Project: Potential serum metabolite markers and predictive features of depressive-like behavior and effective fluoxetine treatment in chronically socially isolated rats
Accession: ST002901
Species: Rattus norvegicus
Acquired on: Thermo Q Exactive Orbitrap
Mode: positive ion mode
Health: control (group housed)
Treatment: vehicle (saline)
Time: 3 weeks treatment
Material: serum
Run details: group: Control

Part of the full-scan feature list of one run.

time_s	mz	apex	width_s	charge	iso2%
168	241.0812	1.1e5	27	-	-
168	147.0549	1.1e5	13	-	-
168	152.0702	1.0e5	17	-	-
168	301.1748	9.8e4	10	-	-
168	150.0539	8.8e4	23	-	-
168	229.1177	8.7e4	27	-	-
168	176.0914	8.5e4	13	-	-
168	173.0845	8.2e4	13	-	-
168	182.0807	8.1e4	13	-	-
168	692.4035	7.7e4	10	-	-
168	272.1849	7.5e4	13	-	-
168	154.0495	7.3e4	30	-	-
168	180.1015	6.6e4	37	-	-
168	627.5329	6.2e4	30	1	-
168	142.0860	5.6e4	17	-	-
168	195.0566	5.6e4	14	-	-
168	382.1039	4.8e4	23	-	-
168	369.3510	4.1e4	37	-	-
168	123.0802	3.5e4	27	-	-
168	255.1121	3.4e4	23	-	-
168	244.1899	3.4e4	14	-	-
168	206.1172	3.0e4	14	-	-
168	136.0754	2.7e4	14	-	-
168	216.0861	2.6e4	14	-	-
172	144.9818	1.3e6	26	-	-
172	414.1300	9.8e5	16	1	37
172	132.1016	7.4e5	121	1	-
172	116.0703	7.2e5	94	-	-
172	146.0597	6.6e5	10	-	-
172	276.1255	4.7e5	10	-	-
172	208.0964	4.2e5	17	-	-
172	219.0945	3.7e5	10	-	-
172	168.0649	2.1e5	13	-	-
172	72.0807	1.7e5	46	-	-
172	308.2210	1.4e5	20	1	-
172	204.0862	1.1e5	13	-	-
172	174.0757	8.8e4	13	-	-
172	166.0858	8.5e4	20	-	-
172	188.0913	8.0e4	27	-	-
172	447.3815	6.4e4	27	-	-
